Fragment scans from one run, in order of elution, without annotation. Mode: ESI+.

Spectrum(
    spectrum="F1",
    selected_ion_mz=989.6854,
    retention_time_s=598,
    mzs=np.array([989.6890,987.7121,987.2112,87.0412,986.6746,986.1901,985.7288,255.1577,175.1311,903.1218,902.1034,305.1457,531.3103,987.5272,429.2830,984.7120,258.1584,809.5991,980.2988,233.1710,273.1860,447.2825,474.7472,938.3419,938.5585,959.6730,967.3284,561.0387,883.9635,986.2681,987.6046,389.2618,930.6302,987.3293,987.8338,338.1017]),
    intensities=np.array([999,246,158,87,75,73,33,31,25,25,22,21,21,21,20,20,19,19,18,17,17,17,17,17,17,16,16,16,16,16,16,15,15,15,15,15])
)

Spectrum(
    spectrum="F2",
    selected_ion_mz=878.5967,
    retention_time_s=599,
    mzs=np.array([878.6020,117.0894,876.1235,874.6129,876.6379,783.8812,215.1460,855.6155,856.0926,875.1156,874.0850,322.7073,875.6307,344.9087,553.3632,875.5989,786.5408,856.7728,860.3005,876.2766,856.6089,87.0397,217.1000,365.1448,467.3015,612.9416,775.4963,177.1151,565.4190,675.3633,843.5958,157.1223,833.0957,874.9058]),
    intensities=np.array([999,328,223,207,172,125,121,114,109,109,103,92,85,80,80,76,74,74,74,74,72,71,69,67,67,65,65,63,63,63,63,62,62,62])
)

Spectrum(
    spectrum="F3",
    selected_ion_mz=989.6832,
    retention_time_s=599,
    mzs=np.array([989.6856,987.7175,987.2017,986.1927,986.6860,965.6535,87.0407,986.6340,175.1281,966.1505,985.7291,81.0302,337.1146,960.1271,291.2186,880.9551,833.4792,987.3718,159.1409,145.0821,252.8729,978.7111,966.6948,802.8706,959.6450,960.6435,987.0794,954.6328,863.6113,904.6229,947.1320,853.5940]),
    intensities=np.array([999,144,138,117,73,43,40,35,34,25,23,21,20,20,19,18,17,16,16,16,15,15,14,13,13,13,13,12,12,12,12,11])
)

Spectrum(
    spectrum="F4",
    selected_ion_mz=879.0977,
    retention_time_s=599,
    mzs=np.array([879.0969,876.1218,876.6199,877.1321,874.6032,856.0952,875.1066,157.1208,855.5914,860.5834,783.8776,856.5908,875.6093,876.3206,158.9656,875.4514,621.0443,175.1321,525.3476,845.6031,447.3009,554.3804,597.4034,101.0698,855.8847,857.1087,331.2108,765.4950,876.9854,467.3009,873.6394,826.5900,870.0262,679.4609,680.4487,756.4832]),
    intensities=np.array([999,247,189,151,138,118,112,105,104,95,93,87,84,78,74,74,71,70,70,70,62,62,62,61,56,56,55,55,55,53,53,50,50,49,49,49])
)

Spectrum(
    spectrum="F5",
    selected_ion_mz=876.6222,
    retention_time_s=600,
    mzs=np.array([874.1052,873.5940,876.6297,872.5785,594.2821,873.0951,855.5948,874.6049,593.2739,875.1104,87.0437,874.6453,157.1220,856.0965,525.3526,595.4084,81.0294,337.1114,217.1010,583.4001,99.0782,437.2939,351.2297,267.1742,343.2260,873.6947,117.0809,873.9343,594.3582,808.5276,851.5870,533.2675]),
    intensities=np.array([999,981,613,351,317,309,287,274,212,212,182,180,174,149,139,137,131,131,117,115,105,103,101,99,99,99,95,93,89,85,85,83])
)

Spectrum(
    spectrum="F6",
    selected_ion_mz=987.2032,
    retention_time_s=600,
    mzs=np.array([987.1964,87.0423,966.1562,117.0891,101.0694,902.0984,313.1929,371.2375,984.2164,216.9178,245.1699,668.4983,778.5396,886.9858,943.6611,979.1916,983.6432,984.7198,445.2603,447.3056,887.0812,965.6420,229.1428,906.1606,933.6255,679.5848,824.1393,966.6592,423.2888,783.8745]),
    intensities=np.array([999,595,203,158,146,134,128,128,118,112,112,112,103,100,100,100,100,100,97,97,97,94,91,91,91,88,88,88,85,85])
)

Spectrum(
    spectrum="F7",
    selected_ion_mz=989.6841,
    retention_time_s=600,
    mzs=np.array([989.6805,987.2009,987.7123,986.6896,986.1837,87.0419,965.6536,117.0886,175.1320,988.1234,843.2573,985.7105,922.9473,961.1678,966.1793,337.1000,903.5995,985.2350,986.5751,543.7094,203.1270,952.8016,938.6758,603.4078,937.1232,967.0662,186.1262,200.1200,233.1787,244.1732,314.2200,717.5916]),
    intensities=np.array([999,230,224,169,162,86,61,49,41,28,27,26,25,24,23,21,21,21,21,20,19,19,17,16,16,16,16,16,16,16,16,16])
)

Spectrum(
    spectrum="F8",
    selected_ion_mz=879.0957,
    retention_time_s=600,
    mzs=np.array([879.0938,876.1165,876.6229,877.1182,875.6126,583.8885,565.4191,783.8693,875.1292,157.1213,874.5987,856.0977,217.1030,737.4986,759.7080,387.8155,875.2695,87.0438,784.2114,815.2960,371.2373,390.2539,619.0939,833.2618,215.1655,876.4432,835.0853,844.0499,467.8183,823.2192]),
    intensities=np.array([999,274,186,159,86,82,74,67,60,57,55,53,52,52,49,47,46,45,45,45,44,44,44,43,42,41,40,40,37,37])
)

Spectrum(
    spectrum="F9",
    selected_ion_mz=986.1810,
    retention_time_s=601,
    mzs=np.array([986.1738,87.0417,233.1755,117.0905,982.6432,966.6619,901.6033,909.5999,966.1777,588.8961,965.5485,88.0452,984.2338,965.6493,911.6071,338.1057,984.1728,563.3941,904.1324,429.2737,184.8872,908.1427,341.1884,983.6970,793.5240,983.7507,345.2262,943.1811,337.0984,158.1214,268.9476,846.9176,881.7733,979.6144,292.6810,488.3644]),
    intensities=np.array([999,844,658,619,573,558,511,472,472,449,426,418,410,387,380,372,349,325,325,310,302,302,294,294,287,287,279,279,271,263,263,256,256,248,240,232])
)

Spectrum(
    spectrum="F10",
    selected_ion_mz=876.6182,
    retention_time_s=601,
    mzs=np.array([873.5926,872.5754,876.6245,873.0829,594.2743,874.1039,874.5955,856.1001,593.2715,534.2625,875.1047,734.5093,559.5161,595.2951,850.0728,873.4453,533.2738,533.2388,855.6114,856.6075,566.4530,99.0776,525.3411,826.5703,341.7223,873.2598,101.0943,565.4026,834.5660,351.2611,311.1797,764.2797,157.1257,427.2876,859.1330,525.8519]),
    intensities=np.array([999,714,609,591,500,479,342,267,263,225,204,146,142,133,129,119,115,111,109,105,101,99,99,95,89,89,87,87,85,83,81,81,79,79,79,75])
)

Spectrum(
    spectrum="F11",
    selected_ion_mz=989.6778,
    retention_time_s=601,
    mzs=np.array([989.6838,987.2021,987.7023,986.6888,986.1949,87.0437,966.6656,966.1695,965.6512,986.6116,445.2780,487.3502,175.1315,117.0890,987.5801,987.9483,937.9860,81.0310,985.7452,255.1652,947.8056,986.4227,737.5029,987.8448,365.1402,795.5469,476.2931,986.0239,986.5533,967.1485,319.2115,313.1922,545.3535,693.2172]),
    intensities=np.array([999,333,234,198,190,109,84,60,44,35,29,26,24,22,20,20,20,19,18,17,17,17,17,17,16,16,16,15,15,15,15,14,14,14])
)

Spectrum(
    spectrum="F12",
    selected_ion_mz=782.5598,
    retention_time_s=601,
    mzs=np.array([782.5612,447.2894,409.2655,525.3538,737.4939,467.3041,101.0948,87.0437,496.3340,679.4601,117.0886,186.1232,157.1217,389.2498,525.8472,364.2439,369.9182,438.2900,409.7678,313.1989,344.8983,554.8717,99.0793,779.5095,738.4968,780.5394,563.3676]),
    intensities=np.array([999,572,426,422,387,382,363,360,321,314,306,303,292,283,240,220,219,205,198,197,195,192,190,180,171,171,165])
)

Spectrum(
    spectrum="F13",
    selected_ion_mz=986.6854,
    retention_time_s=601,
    mzs=np.array([986.6832,87.0426,966.1578,965.6672,117.0904,967.1429,984.2239,341.1914,175.1334,966.6633,984.7516,337.1113,983.7106,902.6060,255.1553,261.1658,503.0066,984.8549,737.5092,763.5621,325.2114,203.1234,81.0299,979.1935,157.1278,621.4040,907.9651,982.6817]),
    intensities=np.array([999,626,432,322,260,175,149,147,132,126,126,121,111,102,100,100,100,98,94,89,87,85,77,72,70,70,70,70])
)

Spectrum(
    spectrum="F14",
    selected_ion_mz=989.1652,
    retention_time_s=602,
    mzs=np.array([989.1619,986.6868,986.1862,987.2039,87.0425,966.1503,984.7023,965.6465,966.6601,939.6224,986.5996,979.2060,985.2291,203.1245,966.6088,258.1617,987.6014,390.2478,659.7145,175.1315,987.3563,986.7775,145.0814,882.5958,897.7416,81.0305,873.4866,475.2534,985.6932,911.6152,937.1450,117.0879,986.3600,985.1545]),
    intensities=np.array([999,273,256,244,73,70,41,36,32,29,28,23,22,22,21,21,20,18,18,18,18,17,16,15,14,14,14,13,13,13,13,12,12,12])
)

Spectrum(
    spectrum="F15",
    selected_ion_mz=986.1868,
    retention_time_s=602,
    mzs=np.array([986.1818,87.0424,966.1609,117.0895,965.6639,341.2003,983.7300,984.2086,81.0275,967.1362,937.1482,261.1667,966.6638,679.4382,99.0764,982.2890,966.5198,704.4655,902.0925,203.1257,331.6862,725.9235,982.1313,737.4967,841.9556,204.1306,157.1041,967.0840,872.0576,937.6324,88.0457,401.2455,589.3552]),
    intensities=np.array([999,845,555,371,361,247,207,202,179,177,166,161,156,136,131,129,124,111,108,103,98,98,98,96,96,93,91,91,88,88,86,86,86])
)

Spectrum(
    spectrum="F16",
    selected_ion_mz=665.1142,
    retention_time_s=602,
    mzs=np.array([87.0432,117.0895,81.0293,267.1762,273.1800,215.1440,663.4546,661.4478,175.1332,665.1205,186.1262,286.8628,200.1228,233.1738,244.1665,248.1670,251.1870,649.4546,663.4073,313.1988]),
    intensities=np.array([999,999,861,663,663,640,617,594,576,557,465,465,442,414,354,322,309,299,299,285])
)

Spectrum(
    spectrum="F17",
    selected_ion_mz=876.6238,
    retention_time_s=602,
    mzs=np.array([873.6010,872.5822,594.2794,873.0781,593.2731,874.5999,874.1124,876.6109,855.5895,534.2570,874.0473,875.1023,533.2367,856.0907,460.2239,175.1310,854.5783,264.1771,873.6840,874.1765,462.2390,826.5788,595.2708,157.1168,470.3119,559.5057,596.2844,729.0072,213.1086,533.7148,115.0739,371.2344,784.1574]),
    intensities=np.array([999,588,499,476,408,356,323,236,232,201,196,170,108,105,85,82,77,75,70,70,68,67,64,63,57,57,57,57,56,56,54,54,53])
)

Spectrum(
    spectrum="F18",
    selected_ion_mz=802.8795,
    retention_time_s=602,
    mzs=np.array([802.8823,783.8830,801.2252,784.1980,800.5496,783.5434,784.5305,800.8853,800.0397,435.3015,798.8912,385.7148,795.5592,337.1027,799.5337,478.5396,799.2246,115.0724,437.7917,733.6391,193.1207,463.3164,800.9794,294.0690,461.3242,800.4890,87.0417,117.0870,583.3779,668.3324,799.9168]),
    intensities=np.array([999,766,735,424,393,390,277,243,174,171,171,168,164,147,147,144,140,137,137,130,123,123,123,116,116,116,113,113,113,110,110])
)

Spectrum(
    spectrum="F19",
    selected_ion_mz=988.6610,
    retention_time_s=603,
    mzs=np.array([988.6605,986.6838,986.1808,87.0435,965.6595,966.1620,966.6540,984.2012,967.6432,984.7224,985.2292,117.0889,203.1284,175.1311,81.0303,986.5938,937.1251,903.1096,967.1614,337.0962,200.1251,233.1787,101.0951,591.3635,287.2034,287.1811,765.4971,931.1748,985.4509,313.1970,945.1319]),
    intensities=np.array([999,325,305,66,65,62,38,31,30,29,27,26,25,25,24,24,21,17,16,16,15,15,14,14,14,13,12,12,12,11,11])
)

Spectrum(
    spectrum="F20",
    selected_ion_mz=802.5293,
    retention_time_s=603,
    mzs=np.array([783.8681,800.5563,784.2084,783.5482,784.9044,157.1072,799.5025,800.0410,175.1273,305.8458,545.3608,337.1082,799.2072,737.5138,775.3791,487.3122,87.0391,536.9956,88.0463,621.4166,783.9224,466.2379,617.3787,676.4843,365.1370,704.5009,115.9488,465.2164,487.2749,749.5151,759.5027,640.4376,720.4861]),
    intensities=np.array([999,746,554,527,513,472,411,349,342,342,342,335,328,322,322,301,281,281,274,267,267,246,246,246,240,240,219,219,219,219,219,212,212])
)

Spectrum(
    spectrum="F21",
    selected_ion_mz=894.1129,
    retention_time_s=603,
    mzs=np.array([894.1192,540.2435,841.9191,892.1475,891.1353,842.2621,841.5949,169.9837,158.9628,117.0912,615.2357,890.4370,505.3391,784.5314,233.1762,783.8649,783.9153,99.0792,302.7090,539.2410,892.6049,550.3314,784.8621,840.8922,891.7050,438.7994,765.5045,815.9709,892.5363,380.2583,784.7606,802.5333,621.4197]),
    intensities=np.array([999,733,521,418,407,293,282,266,250,244,239,223,217,217,196,190,190,179,179,179,179,174,174,174,174,168,168,168,168,163,163,163,158])
)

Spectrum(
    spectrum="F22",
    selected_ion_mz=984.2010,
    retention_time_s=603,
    mzs=np.array([87.0414,965.6564,966.1643,175.1312,966.6689,203.1247,117.0903,81.0287,145.0866,979.6744,359.2076,200.1202,937.6381,980.6558,341.1875,783.8746,806.0042,157.1250,337.1026,747.4956,213.1499,233.1796,473.2809,653.4430,980.1916,311.9548,967.1677,980.7019,394.8893,417.2363,545.3738,901.5840,981.6463,496.8293,821.5075]),
    intensities=np.array([999,658,482,304,299,230,228,223,183,176,161,156,153,136,134,119,116,111,101,101,99,99,99,99,99,96,96,96,94,94,94,94,94,92,92])
)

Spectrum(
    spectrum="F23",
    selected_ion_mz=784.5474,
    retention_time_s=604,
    mzs=np.array([784.5477,782.2203,781.8875,782.5628,782.8864,737.4990,554.3736,563.3777,99.0782,496.8350,525.3502,409.2666,525.8516,554.8716,467.3103,612.4118,679.4661,157.1205,776.2138,383.2723,87.0444,175.1331,781.2242,505.3337,389.2545,583.3964,117.0929,776.5515,363.9154,526.3519,305.8728,781.5306,233.1750]),
    intensities=np.array([999,360,292,286,108,101,96,91,88,87,86,80,76,74,69,66,65,61,57,55,51,51,51,50,49,49,49,48,48,48,47,47,46])
)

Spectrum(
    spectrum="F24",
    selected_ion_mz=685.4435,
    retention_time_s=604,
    mzs=np.array([685.4369,667.4443,87.0461,553.3504,157.1032,626.5870,683.9068,677.5640,445.2944,680.1592,80.9493,421.2439,582.9454,682.0845,518.9548,329.1956,683.5460,345.1779,442.8937,368.1514,357.2889,667.7990,672.4992,339.1143,682.5146,545.3652,669.4532,175.0324]),
    intensities=np.array([999,91,72,67,64,61,61,59,58,58,56,56,54,54,52,51,51,49,49,48,46,46,46,45,45,42,42,40])
)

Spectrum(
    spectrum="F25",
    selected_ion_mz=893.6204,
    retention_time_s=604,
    mzs=np.array([893.6193,891.6458,842.2540,841.5779,891.1666,841.9013,539.2410,739.4933,157.1196,889.6227,890.9968,536.7302,265.1796,842.5834,892.0244,541.2474,200.1186,345.2316,597.4104,784.4564,794.7850,800.5468,890.2612,273.1841,783.5772,784.5475,816.5108,101.0972,841.2653,203.1271,815.5360,880.1221]),
    intensities=np.array([999,338,288,238,205,202,194,119,116,111,105,100,97,97,97,94,91,91,91,89,86,83,83,80,80,80,80,77,77,75,75,75])
)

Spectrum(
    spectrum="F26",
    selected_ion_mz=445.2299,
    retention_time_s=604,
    mzs=np.array([445.2363,443.3344,179.0709,389.1795,399.2362,223.0872,390.3271,81.0669,90.9753,333.0229,352.8058,101.0701,353.2845,177.0230,197.0723,205.0891,341.1902,332.9491,382.3776,239.0225,400.2192,259.0291,376.9762,398.9438,439.1422]),
    intensities=np.array([999,175,67,54,53,42,38,35,30,30,30,28,28,26,26,26,24,23,23,21,21,20,20,20,19])
)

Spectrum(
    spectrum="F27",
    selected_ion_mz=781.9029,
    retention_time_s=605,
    mzs=np.array([781.8951,447.2908,737.4991,117.0906,389.2530,438.2864,175.1312,505.3312,554.8732,525.3505,621.4225,496.3355,779.5529,738.5040,779.5055,554.3801,157.1230,679.4632,778.5390,186.1232,438.7926,380.2391,583.3823,467.8092,467.3147,612.4050]),
    intensities=np.array([999,556,441,418,408,406,359,351,333,323,321,309,300,294,270,266,254,231,231,225,225,223,223,209,201,201])
)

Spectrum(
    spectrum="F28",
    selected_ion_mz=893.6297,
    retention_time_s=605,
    mzs=np.array([893.6263,891.6865,891.1484,891.6702,841.9234,841.5890,890.2664,87.0435,892.0952,842.2583,539.2602,432.3012,580.2798,325.7208,784.2365,891.8687,808.3307,890.6423,337.0998,524.8410,825.8816,841.4963,615.2628,842.5934,291.2139,359.2375,363.8052,668.1370,543.0624,865.1053,345.7319,891.3090,836.4757]),
    intensities=np.array([999,274,270,262,193,161,153,131,121,116,114,109,104,101,101,101,99,96,94,92,92,92,89,87,84,82,82,82,79,79,77,77,74])
)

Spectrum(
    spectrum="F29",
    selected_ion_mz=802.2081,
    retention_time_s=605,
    mzs=np.array([802.2130,800.5566,783.8804,784.5492,87.0416,783.5389,799.5587,365.1355,337.0952,784.2071,784.8934,799.2238,81.0303,229.1454,157.1219,720.4134,798.6564,338.0921,161.1302,295.8529,358.7623,409.7653,424.8046,418.2492,799.8856,350.2902,591.3958,619.3903,757.0424,200.1310,715.7911,800.0831]),
    intensities=np.array([999,612,434,381,372,274,250,184,169,166,163,155,149,140,131,131,122,116,113,110,110,110,110,107,107,104,104,104,104,101,101,101])
)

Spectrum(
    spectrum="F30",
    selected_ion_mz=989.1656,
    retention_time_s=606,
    mzs=np.array([989.1628,986.1833,986.6843,987.1927,966.1651,87.0443,965.6516,203.1312,966.6635,984.7131,649.4120,967.1517,175.1358,337.0987,893.1469,959.6406,985.7127,87.0298,573.3600,985.2135,937.6143,145.0824,881.5963,907.6296,946.1293,880.5837,987.0398]),
    intensities=np.array([999,278,247,200,67,55,47,41,26,18,16,16,15,15,14,13,12,12,11,11,11,10,10,10,9,9,9])
)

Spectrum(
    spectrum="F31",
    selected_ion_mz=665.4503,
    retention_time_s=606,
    mzs=np.array([663.4542,117.0909,87.0423,81.0311,244.1633,273.1852,247.8289,186.1263,200.1156,99.0785,487.3308,337.1057,258.1679,233.1744,311.2974,447.2871]),
    intensities=np.array([999,901,865,602,535,495,477,366,294,290,285,259,254,236,232,232])
)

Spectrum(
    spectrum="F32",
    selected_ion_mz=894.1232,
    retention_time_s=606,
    mzs=np.array([894.1215,539.2359,891.1572,87.0425,841.9233,99.0811,841.5881,890.6006,206.1357,891.6365,842.5631,556.9944,891.7112,337.1168,892.1470,81.0270,892.5869,540.2866,520.6015,612.9374,840.2732,615.2697,287.1760,882.5958,157.1254,276.8430,287.6840,389.0110,465.6834,619.4072,653.9622,786.5677,853.5871,134.0854,376.1808,409.1880]),
    intensities=np.array([999,269,269,230,205,168,159,140,138,138,112,110,110,103,99,95,93,90,82,82,82,80,75,73,71,71,71,71,71,71,71,71,71,69,69,67])
)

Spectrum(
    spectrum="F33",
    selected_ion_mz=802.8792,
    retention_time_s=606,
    mzs=np.array([802.8787,800.8906,801.2218,87.0419,800.5714,783.5261,783.8877,784.5447,799.5546,784.8906,783.8440,784.2085,799.8517,337.1025,631.7983,186.1217,759.5133,233.1811,81.0295,249.0882,229.1457,485.2987,602.5695,782.8255,101.0935,363.2263,533.3345,699.4728,787.5504,344.2392,800.6790,421.2327]),
    intensities=np.array([999,515,408,331,254,225,179,124,124,108,97,95,95,93,91,89,87,85,83,83,81,79,79,77,73,73,73,71,71,69,69,67])
)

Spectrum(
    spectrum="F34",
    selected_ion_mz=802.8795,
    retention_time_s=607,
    mzs=np.array([802.8762,800.8948,783.8823,800.5449,801.2226,784.5409,81.0296,783.5370,175.1315,363.9150,784.2079,799.5532,176.1363,180.0766,229.1409,206.1418,686.4937,475.3228,784.8767,337.1037,87.0461,517.9874,226.9464,738.4752,780.7838,363.2628,800.0536,101.0683,247.8290,277.1451,758.5168,273.1701]),
    intensities=np.array([999,445,316,227,181,140,110,102,84,82,80,80,73,73,73,68,67,64,64,63,60,56,54,54,54,53,53,52,52,52,50,49])
)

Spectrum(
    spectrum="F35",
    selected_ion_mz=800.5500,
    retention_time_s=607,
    mzs=np.array([800.5510,87.0407,229.1420,175.1343,117.0898,233.1762,796.5468,797.5415,787.5511,341.2009,625.4173,784.2277,337.1137,247.8310,603.4279,743.5368,797.6435,797.0980,797.2682]),
    intensities=np.array([999,703,291,283,275,208,208,208,200,183,179,179,175,171,166,166,162,158,158])
)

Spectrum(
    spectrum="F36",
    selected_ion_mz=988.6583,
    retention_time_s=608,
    mzs=np.array([988.6635,986.6844,986.1882,87.0427,203.1273,966.1676,965.6555,81.0299,986.5792,966.6758,145.0848,175.1298,233.1734,985.2358,967.6723,985.1781,649.4104,341.1979,423.7733,984.2063,986.9160,647.0396,117.0915,219.9718,952.0140,99.0759,261.1592,494.7511,941.6310,399.2511,903.1330,967.1431,984.7351,329.1933]),
    intensities=np.array([999,323,227,109,60,52,47,46,42,41,35,34,34,26,26,26,24,22,19,18,17,16,16,16,16,15,15,15,15,14,14,14,14,14])
)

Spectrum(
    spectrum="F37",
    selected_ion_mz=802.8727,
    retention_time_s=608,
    mzs=np.array([802.8781,800.8896,801.2212,800.5433,784.2134,783.5424,510.3318,87.0421,800.1639,313.2025,383.2747,800.0216,305.8722,115.0733,784.5568,337.0997,799.5660,601.4360,783.8870,786.8604,799.2297,226.9551,359.2010,778.4485,203.1354,258.1673]),
    intensities=np.array([999,755,459,384,279,150,144,137,135,129,116,114,111,101,101,97,97,88,86,86,82,75,73,73,71,71])
)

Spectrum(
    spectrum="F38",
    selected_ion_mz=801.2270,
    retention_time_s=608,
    mzs=np.array([801.2213,799.5749,799.2236,87.0423,798.5312,305.8744,203.1224,783.5372,258.1660,799.4978,345.2278,621.4155,797.5200,389.2571,157.1017,768.5149,799.6629,229.1494,733.6323,255.1544,776.4100,799.0699,524.3456,353.9048,655.4094,546.4165,337.1055]),
    intensities=np.array([999,631,540,440,416,363,301,296,282,272,258,258,253,239,225,220,220,205,205,201,201,201,196,191,191,186,182])
)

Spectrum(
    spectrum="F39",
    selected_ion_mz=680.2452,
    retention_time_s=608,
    mzs=np.array([365.1357,337.1053,677.4081,366.1401,338.1106,678.4097,367.1429,631.4052,677.1230,117.0900]),
    intensities=np.array([999,464,229,210,133,75,52,46,41,35])
)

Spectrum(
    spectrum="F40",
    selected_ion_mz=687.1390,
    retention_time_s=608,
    mzs=np.array([685.4341,687.1390,683.4818,684.4614,685.3433,101.0942,661.4374,337.1066,684.6129,684.8094,666.7969,271.1588]),
    intensities=np.array([999,598,88,70,59,48,43,42,40,40,39,34])
)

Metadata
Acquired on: maXis
This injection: run type: blank
Title: Danone fermentation study
Tags: fecal, fermentation, fermented foods
MassIVE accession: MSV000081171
